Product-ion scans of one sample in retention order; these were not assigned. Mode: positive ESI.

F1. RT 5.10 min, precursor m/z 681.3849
86.095,"181" | 111.056,"95" | 132.103,"479" | 155.045,"74" | 155.083,"165" | 183.079,"131" | 199.071,"74" | 201.089,"195" | 213.169,"45" | 227.105,"1000" | 228.110,"135" | 273.111,"399" | 319.254,"69" | 337.256,"134" | 355.275,"69" | 468.347,"105" | 486.360,"136" | 487.363,"74" | 555.340,"116" | 556.346,"75" | 573.353,"56"

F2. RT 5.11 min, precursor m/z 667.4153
120.068,"123" | 141.066,"645" | 159.117,"121" | 173.132,"130" | 187.110,"1000" | 188.113,"253" | 199.149,"116" | 215.143,"235" | 235.175,"109" | 259.131,"194" | 260.138,"146" | 277.143,"524" | 312.119,"109" | 319.248,"159" | 337.257,"216" | 355.262,"169" | 406.308,"178" | 474.318,"112" | 567.342,"214" | 608.361,"216" | 631.394,"223" | 633.312,"112"

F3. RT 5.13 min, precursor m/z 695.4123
86.095,"370" | 130.050,"57" | 132.103,"1000" | 132.988,"70" | 133.106,"155" | 147.094,"47" | 160.125,"53" | 211.160,"64" | 214.162,"45" | 229.159,"54" | 282.200,"47" | 309.256,"79" | 319.248,"89" | 337.256,"80" | 338.254,"73" | 356.280,"45" | 468.354,"237" | 486.355,"147" | 487.359,"112" | 634.329,"61" | 639.344,"115" | 640.324,"49"

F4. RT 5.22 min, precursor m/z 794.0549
86.095,"50" | 132.103,"252" | 337.254,"48" | 468.346,"78" | 486.361,"421" | 487.361,"115" | 504.371,"94" | 522.381,"78" | 544.362,"1000" | 545.364,"349" | 546.368,"82"

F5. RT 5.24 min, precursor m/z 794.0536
132.102,"272" | 166.088,"49" | 337.255,"46" | 355.270,"43" | 468.345,"136" | 469.351,"41" | 486.358,"411" | 487.366,"162" | 488.364,"54" | 504.372,"148" | 522.379,"99" | 523.384,"64" | 544.362,"1000" | 545.364,"273" | 546.362,"100"

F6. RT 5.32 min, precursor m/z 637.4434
84.079,"339" | 120.081,"68" | 129.103,"89" | 132.102,"58" | 173.094,"118" | 204.066,"103" | 247.170,"161" | 248.057,"85" | 255.140,"67" | 337.253,"95" | 338.258,"63" | 413.267,"73" | 438.335,"71" | 509.341,"74" | 527.347,"91" | 594.311,"88" | 600.329,"1000" | 601.328,"194" | 601.418,"102" | 602.342,"100" | 612.319,"157" | 613.334,"54"

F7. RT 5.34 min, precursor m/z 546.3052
156.028,"81" | 413.268,"189" | 431.275,"60" | 544.362,"1000" | 546.304,"87"

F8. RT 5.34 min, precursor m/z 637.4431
84.043,"100" | 84.079,"404" | 132.103,"150" | 159.078,"216" | 173.091,"97" | 248.062,"135" | 320.249,"70" | 337.257,"113" | 355.268,"129" | 356.267,"85" | 413.264,"106" | 414.275,"77" | 502.373,"69" | 509.342,"139" | 513.332,"79" | 527.347,"146" | 594.312,"83" | 595.312,"104" | 600.327,"1000" | 601.338,"319" | 601.424,"100" | 602.326,"97"

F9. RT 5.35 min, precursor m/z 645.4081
113.068,"20" | 120.078,"21" | 147.115,"21" | 152.072,"91" | 156.080,"22" | 159.117,"30" | 161.133,"48" | 163.086,"25" | 164.098,"23" | 169.082,"21" | 181.052,"47" | 182.063,"20" | 185.136,"20" | 198.080,"156" | 214.086,"93" | 442.182,"21" | 484.304,"77" | 485.318,"25" | 506.327,"21" | 512.350,"23" | 600.361,"32" | 645.409,"1000"

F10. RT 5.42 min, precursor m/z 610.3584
84.043,"132" | 102.055,"117" | 130.051,"379" | 131.053,"80" | 148.062,"1000" | 149.064,"100" | 159.120,"41" | 199.152,"85" | 239.181,"51" | 269.197,"46" | 319.246,"104" | 337.255,"204" | 338.257,"59" | 355.264,"156" | 484.305,"88" | 502.317,"153" | 503.326,"44"

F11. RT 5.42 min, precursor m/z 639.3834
114.055,"121" | 127.088,"81" | 141.066,"242" | 142.089,"226" | 159.079,"206" | 159.117,"75" | 160.099,"70" | 173.094,"192" | 184.136,"56" | 187.108,"250" | 188.076,"73" | 188.094,"89" | 205.121,"1000" | 206.124,"141" | 208.100,"93" | 254.104,"135" | 337.253,"136" | 338.257,"137" | 355.263,"152" | 510.346,"65" | 527.347,"63" | 528.357,"58"

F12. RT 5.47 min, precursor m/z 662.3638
110.071,"101" | 138.101,"41" | 156.080,"45" | 182.095,"175" | 208.101,"138" | 227.103,"68" | 228.100,"1000" | 229.104,"81" | 231.068,"47" | 254.105,"133" | 271.092,"57" | 272.089,"439" | 273.096,"52" | 276.089,"299" | 277.094,"47" | 319.243,"57" | 355.263,"46" | 413.272,"59" | 431.271,"43" | 576.322,"59" | 662.366,"100"

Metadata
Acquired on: maXis
Study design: Synthetic mixtures of conjugated bile acids were made by coupling bile acids with amino acids and analysed by LC-MS/MS to build reference spectra. These standards support reverse metabolomics searches of public data. There are no biological groups to compare.
Run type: standard
Method: maXis Q-ToF LC-MS/MS
Material: synthetic conjugated bile acid mixture (bile acids CA, CDCA, DCA, HDCA, UDCA, muricholic acids with amino acids)
Dataset: Synthetic Conjugated Bile Acid Mixtures qtof
